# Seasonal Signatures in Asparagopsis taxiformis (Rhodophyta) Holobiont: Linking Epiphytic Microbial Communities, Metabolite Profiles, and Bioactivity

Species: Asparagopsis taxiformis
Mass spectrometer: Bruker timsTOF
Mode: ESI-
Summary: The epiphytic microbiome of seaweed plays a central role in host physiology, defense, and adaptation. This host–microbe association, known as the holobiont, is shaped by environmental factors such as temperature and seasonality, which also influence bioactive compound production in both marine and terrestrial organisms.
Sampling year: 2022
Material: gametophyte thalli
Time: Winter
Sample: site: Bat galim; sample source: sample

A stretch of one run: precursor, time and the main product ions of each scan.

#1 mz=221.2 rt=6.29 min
205.1 = 100

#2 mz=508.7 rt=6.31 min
126.9 = 100

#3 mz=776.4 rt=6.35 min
126.9 = 41 / 216.9 = 92 / 361.1 = 33 / 479.6 = 41 / 481.6 = 43 / 614.6 = 42 / 774.4 = 66 / 776.4 = 100

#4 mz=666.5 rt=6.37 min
126.9 = 100 / 426.8 = 28 / 504.7 = 43 / 505.7 = 24 / 506.7 = 28

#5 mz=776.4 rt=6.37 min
214.9 = 100 / 216.9 = 52 / 378.7 = 28 / 398.7 = 29 / 461.7 = 39 / 522.7 = 30 / 524.6 = 45 / 774.4 = 34 / 776.4 = 64

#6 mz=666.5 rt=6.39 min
117.9 = 40 / 126.9 = 77 / 182.8 = 43 / 424.7 = 58 / 426.7 = 59 / 504.7 = 100 / 506.7 = 46 / 586.6 = 39

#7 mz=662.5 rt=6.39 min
126.9 = 100

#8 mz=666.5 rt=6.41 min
126.9 = 100 / 180.8 = 35 / 344.8 = 36 / 424.8 = 35 / 426.7 = 48 / 504.7 = 29 / 506.7 = 34 / 666.5 = 38 / 666.5 = 47

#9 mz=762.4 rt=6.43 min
126.9 = 23 / 214.8 = 21 / 216.8 = 25 / 396.8 = 26 / 398.8 = 29 / 476.7 = 23 / 478.7 = 79 / 480.7 = 27 / 556.6 = 32 / 558.6 = 40 / 636.5 = 17 / 636.5 = 55 / 638.5 = 100 / 640.5 = 33

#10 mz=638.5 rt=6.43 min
126.9 = 100 / 156.9 = 9

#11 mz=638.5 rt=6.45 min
126.9 = 100 / 174.8 = 11 / 180.8 = 10 / 326.8 = 11 / 390.7 = 9 / 396.7 = 15 / 450.7 = 9

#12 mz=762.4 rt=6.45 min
126.9 = 14 / 214.8 = 15 / 348.8 = 11 / 396.8 = 25 / 398.8 = 20 / 476.7 = 36 / 478.7 = 45 / 480.7 = 13 / 554.6 = 11 / 556.6 = 46 / 558.6 = 55 / 636.5 = 56 / 638.5 = 100 / 640.5 = 39

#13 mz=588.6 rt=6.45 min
116.9 = 26 / 126.9 = 64 / 296.9 = 23 / 346.8 = 40 / 425.8 = 56 / 426.8 = 53 / 427.8 = 67 / 506.7 = 62 / 507.7 = 32 / 508.7 = 100

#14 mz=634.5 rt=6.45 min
116.9 = 27 / 126.9 = 100 / 375.8 = 25

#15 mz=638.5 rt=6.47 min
126.9 = 100 / 182.8 = 33 / 362.8 = 21

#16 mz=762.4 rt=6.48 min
216.8 = 9 / 396.8 = 18 / 398.8 = 11 / 476.7 = 13 / 478.7 = 32 / 480.7 = 17 / 554.6 = 8 / 556.6 = 40 / 558.6 = 27 / 636.5 = 54 / 637.5 = 17 / 638.5 = 100 / 640.5 = 36 / 681.6 = 12

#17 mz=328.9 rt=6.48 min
172.8 = 100 / 328.9 = 72

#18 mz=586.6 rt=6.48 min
126.9 = 44 / 344.8 = 24 / 346.8 = 21 / 346.8 = 44 / 386.8 = 21 / 422.7 = 21 / 424.7 = 100 / 425.8 = 65 / 426.7 = 29 / 427.8 = 26 / 504.7 = 33 / 504.7 = 18 / 506.7 = 98 / 508.7 = 23

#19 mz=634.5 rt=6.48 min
126.9 = 100 / 553.3 = 41

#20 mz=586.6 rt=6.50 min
126.9 = 17 / 344.8 = 19 / 344.8 = 31 / 346.8 = 22 / 348.8 = 15 / 384.8 = 15 / 423.8 = 14 / 424.7 = 85 / 425.8 = 45 / 426.7 = 53 / 427.8 = 40 / 504.7 = 51 / 506.7 = 100 / 508.7 = 15

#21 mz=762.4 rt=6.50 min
126.9 = 35 / 216.8 = 24 / 346.8 = 20 / 348.7 = 23 / 396.8 = 17 / 476.7 = 43 / 478.7 = 49 / 480.7 = 20 / 556.6 = 54 / 558.6 = 63 / 602.6 = 19 / 636.5 = 88 / 638.5 = 100 / 640.5 = 61

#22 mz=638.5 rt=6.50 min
126.9 = 100 / 395.0 = 10 / 567.6 = 10

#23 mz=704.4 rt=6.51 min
126.9 = 100 / 250.8 = 30 / 252.8 = 23 / 370.7 = 20 / 386.8 = 17 / 450.7 = 27 / 452.7 = 35 / 622.5 = 18

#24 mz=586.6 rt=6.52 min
126.9 = 48 / 344.8 = 26 / 346.8 = 60 / 348.8 = 18 / 422.8 = 20 / 424.8 = 69 / 425.8 = 36 / 426.7 = 74 / 427.8 = 33 / 428.7 = 26 / 504.7 = 46 / 506.7 = 100 / 507.7 = 17 / 508.7 = 38

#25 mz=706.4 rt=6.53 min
126.9 = 100 / 250.8 = 62 / 252.8 = 31 / 374.7 = 36 / 374.8 = 27 / 386.8 = 27 / 452.7 = 62 / 454.7 = 46

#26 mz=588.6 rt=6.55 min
126.9 = 58 / 250.7 = 16 / 266.9 = 16 / 346.8 = 87 / 424.7 = 29 / 424.8 = 16 / 425.8 = 17 / 426.7 = 100 / 427.7 = 16 / 427.7 = 33 / 428.7 = 18 / 506.7 = 44 / 507.7 = 22 / 508.7 = 57

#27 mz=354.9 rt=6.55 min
126.9 = 100

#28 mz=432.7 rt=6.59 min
126.9 = 100

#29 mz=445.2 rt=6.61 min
126.9 = 100

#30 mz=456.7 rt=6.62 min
126.9 = 100

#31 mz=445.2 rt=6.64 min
126.9 = 100 / 283.8 = 51 / 366.2 = 58

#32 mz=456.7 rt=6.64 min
126.9 = 100 / 160.8 = 49

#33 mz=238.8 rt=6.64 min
238.8 = 100

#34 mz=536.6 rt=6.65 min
126.9 = 75 / 298.8 = 100

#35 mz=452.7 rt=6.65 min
126.9 = 100

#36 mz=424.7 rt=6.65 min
121.1 = 73 / 126.9 = 100

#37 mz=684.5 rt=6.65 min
126.9 = 100 / 339.1 = 16

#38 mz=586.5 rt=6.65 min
126.9 = 100 / 162.9 = 5 / 346.8 = 5 / 422.8 = 5 / 426.7 = 7

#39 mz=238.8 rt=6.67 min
238.8 = 100

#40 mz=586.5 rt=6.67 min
126.9 = 100 / 130.9 = 6 / 426.8 = 5 / 505.7 = 5 / 506.7 = 8

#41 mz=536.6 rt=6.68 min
126.9 = 100

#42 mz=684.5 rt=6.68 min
126.9 = 100

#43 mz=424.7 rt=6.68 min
126.9 = 100 / 204.1 = 66 / 220.8 = 79

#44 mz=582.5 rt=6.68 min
126.9 = 100

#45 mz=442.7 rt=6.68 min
126.9 = 100 / 280.8 = 87 / 282.8 = 81

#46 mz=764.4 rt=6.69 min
240.9 = 20 / 242.9 = 17 / 346.8 = 23 / 348.8 = 88 / 350.8 = 57 / 352.8 = 21 / 412.7 = 62 / 414.7 = 33 / 440.7 = 19 / 522.7 = 16 / 680.5 = 17 / 682.5 = 41 / 684.5 = 100 / 686.5 = 28

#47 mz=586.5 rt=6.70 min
126.9 = 100 / 426.7 = 8 / 427.8 = 7 / 506.7 = 15

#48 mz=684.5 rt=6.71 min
126.9 = 100 / 216.8 = 18 / 242.9 = 32 / 414.8 = 20

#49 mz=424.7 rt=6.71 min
297.8 = 100

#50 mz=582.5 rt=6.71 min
126.9 = 100 / 564.6 = 7

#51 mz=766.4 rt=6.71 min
126.9 = 32 / 242.9 = 17 / 348.8 = 100 / 350.8 = 87 / 352.8 = 16 / 412.7 = 15 / 414.7 = 47 / 416.7 = 27 / 524.7 = 16 / 682.5 = 19 / 684.5 = 98 / 685.5 = 16 / 686.5 = 68 / 687.5 = 17

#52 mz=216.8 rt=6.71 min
172.8 = 100

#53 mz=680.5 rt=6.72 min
126.9 = 100

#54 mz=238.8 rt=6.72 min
157.8 = 48 / 238.8 = 100

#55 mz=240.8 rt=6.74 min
240.8 = 100

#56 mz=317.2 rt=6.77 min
182.8 = 13 / 203.1 = 100 / 269.2 = 24 / 269.2 = 13 / 317.2 = 82

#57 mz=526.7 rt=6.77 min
126.9 = 100

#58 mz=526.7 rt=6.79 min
126.9 = 100 / 366.9 = 8

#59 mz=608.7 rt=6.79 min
126.9 = 100

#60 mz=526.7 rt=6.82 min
126.9 = 100 / 210.9 = 10 / 250.8 = 9

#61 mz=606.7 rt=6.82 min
126.9 = 100

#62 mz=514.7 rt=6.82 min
126.9 = 100 / 198.1 = 51 / 239.9 = 53 / 241.9 = 62 / 242.9 = 57 / 352.9 = 88

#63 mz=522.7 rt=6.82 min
126.9 = 100

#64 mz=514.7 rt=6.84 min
126.9 = 86 / 242.9 = 56 / 272.9 = 100 / 292.8 = 58

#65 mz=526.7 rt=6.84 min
126.9 = 100

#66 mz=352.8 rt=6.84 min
126.9 = 100

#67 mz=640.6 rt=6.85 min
116.9 = 8 / 126.9 = 100 / 400.8 = 15 / 401.8 = 8 / 452.7 = 10 / 479.7 = 6 / 480.7 = 48 / 480.8 = 7 / 482.7 = 39 / 558.7 = 10 / 560.6 = 17 / 562.6 = 10

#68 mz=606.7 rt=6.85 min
126.9 = 100

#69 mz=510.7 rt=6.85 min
126.9 = 100 / 263.8 = 43 / 272.9 = 41

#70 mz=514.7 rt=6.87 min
270.9 = 100 / 272.9 = 70 / 292.8 = 56 / 311.2 = 71 / 354.8 = 67

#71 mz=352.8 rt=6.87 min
126.9 = 100

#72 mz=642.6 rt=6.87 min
126.9 = 100 / 319.9 = 9 / 400.8 = 12 / 452.7 = 9 / 480.7 = 22 / 482.7 = 30

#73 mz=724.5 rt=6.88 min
126.9 = 100 / 230.8 = 37 / 318.8 = 38 / 320.8 = 50 / 322.8 = 50 / 370.8 = 60 / 374.8 = 28 / 400.7 = 57 / 562.6 = 39 / 564.6 = 52 / 724.4 = 31

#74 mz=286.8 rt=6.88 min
120.9 = 100 / 258.8 = 93

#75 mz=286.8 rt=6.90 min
118.9 = 62 / 240.2 = 62 / 241.2 = 100 / 258.8 = 66 / 287.2 = 69

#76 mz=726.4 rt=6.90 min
126.9 = 100 / 320.8 = 69 / 322.8 = 25 / 372.8 = 60 / 374.8 = 49 / 400.7 = 24 / 402.7 = 39 / 402.9 = 19 / 404.8 = 19 / 482.7 = 21 / 484.7 = 24

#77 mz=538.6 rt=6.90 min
126.9 = 100 / 334.8 = 61

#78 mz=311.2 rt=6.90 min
311.2 = 100

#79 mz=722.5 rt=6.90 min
126.9 = 100 / 211.1 = 20 / 216.8 = 30 / 217.0 = 21 / 218.8 = 29 / 304.8 = 27 / 306.8 = 22 / 318.8 = 48 / 320.8 = 38 / 372.8 = 39 / 374.7 = 32 / 400.7 = 42 / 670.3 = 23 / 703.6 = 22

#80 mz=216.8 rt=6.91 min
172.8 = 100

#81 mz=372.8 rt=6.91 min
311.2 = 100

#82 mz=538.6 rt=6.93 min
126.9 = 100 / 311.2 = 86

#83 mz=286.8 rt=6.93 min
241.2 = 48 / 287.2 = 100

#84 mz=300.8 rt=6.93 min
222.1 = 100

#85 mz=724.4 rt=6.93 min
116.9 = 26 / 126.9 = 89 / 174.8 = 22 / 214.8 = 27 / 242.9 = 22 / 318.8 = 27 / 320.8 = 39 / 363.8 = 22 / 370.8 = 37 / 372.8 = 100 / 374.8 = 75 / 398.7 = 26 / 400.7 = 56 / 562.6 = 25

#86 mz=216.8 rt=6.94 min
172.8 = 100

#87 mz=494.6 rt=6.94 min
126.9 = 100

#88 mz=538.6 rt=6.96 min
126.9 = 100 / 192.9 = 31 / 250.8 = 61 / 252.8 = 58

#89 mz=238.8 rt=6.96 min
159.8 = 100 / 238.8 = 87

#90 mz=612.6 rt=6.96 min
192.9 = 18 / 240.8 = 24 / 248.8 = 23 / 250.8 = 100 / 252.8 = 57 / 283.8 = 44 / 285.8 = 58 / 298.8 = 81 / 300.8 = 97 / 301.8 = 23 / 302.8 = 23 / 380.7 = 18 / 442.6 = 21 / 444.6 = 19

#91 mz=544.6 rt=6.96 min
126.9 = 83 / 506.8 = 100
